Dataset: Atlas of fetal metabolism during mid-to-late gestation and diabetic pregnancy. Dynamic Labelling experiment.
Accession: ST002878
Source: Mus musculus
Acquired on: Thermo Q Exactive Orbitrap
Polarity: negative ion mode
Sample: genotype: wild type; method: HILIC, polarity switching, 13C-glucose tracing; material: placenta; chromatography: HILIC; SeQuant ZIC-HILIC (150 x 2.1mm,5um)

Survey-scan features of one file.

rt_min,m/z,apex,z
23.02,156.9537,6.3e4,-
23.02,155.9455,4.7e4,-
23.02,167.0524,4.7e4,-
23.02,168.0567,4.6e4,-
23.02,279.2320,3.9e4,-
23.02,118.0032,3.4e4,-
23.02,216.9334,2.6e4,-
23.02,194.0809,2.1e4,-
23.02,151.0750,2.1e4,-
23.02,207.1127,1.4e4,-
23.07,226.1801,1.7e5,1
23.07,220.1457,1.6e5,-
23.07,118.0075,1.4e5,-
23.07,139.9366,1.2e5,-
23.07,114.9348,1.2e5,-
23.07,133.0644,1.1e5,-
23.07,111.9360,8.6e4,-
23.07,186.1123,8.5e4,-
23.07,134.9841,7.8e4,-
23.07,200.9561,6.9e4,-
23.07,235.1694,6.9e4,-
23.07,116.9329,5.4e4,-
23.07,126.9035,4.1e4,-
23.07,166.0455,4.0e4,-
23.07,94.9759,3.2e4,-
23.07,248.9723,2.8e4,-
23.07,434.8534,2.8e4,-
23.07,306.9715,2.7e4,-
23.07,169.0518,1.7e4,-
23.07,223.1329,1.4e4,-
23.12,235.1804,1.7e5,-
23.12,331.2664,1.6e5,1
23.12,254.2481,5.7e4,-
23.12,236.1646,4.7e4,-
23.12,108.0203,4.7e4,-
23.12,163.0386,2.3e4,-
23.12,191.1064,1.3e4,-
23.18,275.0899,2.8e4,-
23.18,210.0795,2.2e4,-
23.18,167.1176,1.8e4,-
23.18,224.9148,1.3e4,-
23.24,163.1114,1.7e5,-
23.24,183.0802,3.5e4,-
23.24,438.8635,2.0e4,-
23.24,332.8998,1.3e4,-
23.24,101.9794,9.5e3,-
23.24,123.0437,8.6e3,-
23.29,478.8560,1.7e4,-
23.35,142.9809,9.5e3,-
23.46,417.8603,8.6e3,-
23.57,137.0229,1.1e4,-
23.63,166.0166,1.6e4,-
23.63,133.9903,1.3e4,-
23.69,96.9586,9.5e4,-
23.69,229.0708,9.0e3,-
23.69,122.0314,8.8e3,-
23.69,152.9849,7.7e3,-
23.74,166.0457,2.2e4,-
23.74,111.0073,6.8e3,-
23.80,474.8461,9.9e3,-
23.80,139.0499,9.7e3,-
23.80,133.0393,9.7e3,-
23.86,180.0323,9.4e4,-
23.86,152.0372,2.6e4,-
23.86,215.0914,1.3e4,-
23.86,186.0768,1.0e4,-
23.86,231.0410,7.6e3,-
23.86,293.1498,7.0e3,-
23.91,403.0285,2.4e4,-
23.91,405.0288,1.7e4,-
23.91,646.7819,1.1e4,-
23.91,141.0014,8.1e3,-
23.97,131.0347,1.5e4,-
23.97,108.0203,1.4e4,-
24.03,124.0059,1.9e4,-
24.03,177.0768,1.1e4,-
24.03,181.0857,9.6e3,-
24.03,96.0553,9.6e3,-
24.03,197.0808,9.5e3,-
24.03,227.1278,7.5e3,-
24.08,183.1377,7.6e3,-
24.14,159.1013,9.9e3,-
24.14,327.1626,9.3e3,-
24.14,185.9632,8.6e3,-
24.20,259.1057,1.0e4,-
24.20,382.2053,9.0e3,-
24.20,158.0809,7.5e3,-
24.26,225.0758,1.0e4,-
24.31,234.1571,8.8e3,-
24.31,907.8019,8.0e3,-
24.31,88.0471,7.9e3,-
24.37,108.0202,1.4e4,-
24.37,227.1642,1.4e4,-
24.37,224.0918,1.2e4,-
24.37,257.2386,9.6e3,-
24.37,331.8926,9.0e3,-
24.43,298.1553,1.1e4,-
24.43,254.1025,9.9e3,-
24.43,313.1637,9.7e3,-
24.43,404.8707,9.2e3,-
24.54,185.0443,1.4e4,-
24.54,375.8680,1.2e4,-
24.54,187.1326,9.5e3,-
24.54,211.1076,8.9e3,-
24.54,215.1641,8.2e3,-
24.54,207.0490,8.1e3,-
24.60,261.1124,8.3e3,-
24.65,266.1505,1.2e4,-
24.65,223.1330,8.9e3,-
24.65,355.8717,8.7e3,-
24.65,180.9880,7.5e3,-
24.71,213.1484,1.3e4,-
24.71,122.9708,1.2e4,-
24.71,94.9824,1.1e4,-
24.71,325.1549,9.0e3,-
24.77,408.8534,1.5e4,-
24.77,154.0496,9.1e3,-
24.83,121.0644,9.3e3,-
24.89,142.9225,1.1e4,-
24.89,281.1498,9.8e3,-
24.89,194.9817,9.2e3,-
24.89,275.0916,7.7e3,-
24.94,179.0550,1.4e4,-
24.94,155.0336,1.2e4,-
24.94,241.1436,9.8e3,-
24.94,241.1798,9.1e3,-
24.94,264.1596,9.1e3,-
25.00,155.0893,1.3e4,-
25.00,840.6979,1.0e4,-
25.00,97.0281,1.0e4,-
25.00,135.0549,9.0e3,-
25.06,341.1780,1.0e4,-
25.06,71.0124,9.1e3,-
25.12,355.8716,1.4e4,-
25.12,122.9707,1.3e4,-
25.12,628.7681,9.4e3,-
25.12,194.1174,8.7e3,-
25.17,139.0750,8.4e3,-
25.23,166.0464,2.1e4,-
25.23,813.2803,1.1e4,-
25.29,234.1571,7.4e3,-
25.34,746.7426,7.7e3,-
25.40,640.7780,1.6e4,-
25.40,100.0390,1.2e4,-
25.40,833.2764,1.1e4,-
25.40,139.0386,7.9e3,-
25.46,878.7052,1.2e4,-
25.46,211.1074,9.0e3,-
25.46,201.1120,8.1e3,-
25.57,215.1641,9.3e3,-
25.57,175.0610,9.1e3,-
25.63,166.0459,2.1e4,-
25.63,78.9655,8.8e3,-
25.69,654.7876,1.2e4,-
25.69,194.0810,8.1e3,-
25.75,293.1499,8.2e3,-
25.80,208.0414,1.3e4,-
25.80,163.0387,9.4e3,-
25.86,653.7906,1.1e4,-
25.86,145.0856,9.6e3,-
25.86,139.0750,8.8e3,-
25.92,162.9508,2.3e4,-
25.92,330.1700,1.3e4,-
25.98,646.7840,9.1e3,-
26.03,179.0551,1.1e4,-
26.03,211.1328,1.0e4,-
26.09,188.9288,2.0e4,-
26.09,241.0710,1.4e4,-
26.09,789.7359,9.5e3,-
26.15,866.2617,1.4e4,-
26.15,116.0783,1.3e4,-
26.15,194.9817,9.6e3,-
26.21,184.1079,1.5e4,-
26.21,693.7598,1.1e4,-
26.21,206.9586,8.2e3,-
26.26,886.2584,1.6e4,-
26.26,158.9872,1.1e4,-
26.26,223.1330,8.8e3,-
26.26,310.9341,8.4e3,-
26.32,185.0442,1.6e4,-
26.32,105.0543,1.2e4,-
26.32,173.1170,1.2e4,-
26.32,173.0810,1.0e4,-
26.38,840.6969,1.2e4,-
26.38,285.2698,9.8e3,-
26.38,84.9893,9.2e3,-
26.43,315.0541,1.0e4,-
26.49,205.0057,8.6e3,-
26.60,694.7561,1.6e4,-
26.66,860.3783,1.3e4,-
26.66,264.1596,1.1e4,-
26.72,162.9513,3.1e4,-
26.72,133.0505,1.7e4,-
26.72,122.0319,1.4e4,-
26.72,82.0396,1.3e4,-
26.72,88.0390,1.1e4,-
26.72,984.6699,1.0e4,-
26.78,955.1825,1.5e4,-
26.83,122.9615,2.7e4,-
26.83,181.0857,1.2e4,-
26.83,194.9817,1.0e4,-
26.89,172.1410,1.3e4,-
26.89,96.9586,1.2e4,-
26.94,91.6375,1.9e4,-
26.94,100.9877,1.1e4,-
27.00,374.2436,1.2e4,-
27.06,207.0489,1.2e4,-
27.06,460.8218,1.2e4,-
27.12,747.7380,1.6e4,-
27.12,137.0229,1.1e4,-
27.18,133.0505,2.2e4,-
27.23,800.7205,1.5e4,-
27.23,673.7628,1.1e4,-
27.29,833.2764,1.2e4,-
27.35,714.7521,1.6e4,-
27.35,122.9723,1.4e4,-
27.35,74.9605,1.2e4,-
27.35,401.8548,1.2e4,-
27.35,251.1645,1.1e4,-
27.35,124.0058,1.0e4,-
27.47,220.9175,1.6e4,-
27.47,153.0906,1.1e4,-
27.52,91.6374,1.9e4,-
27.52,906.6853,1.4e4,-
27.52,118.9503,1.3e4,-
27.52,223.1077,1.2e4,-
27.52,231.0718,1.0e4,-
27.75,378.9851,1.1e4,-
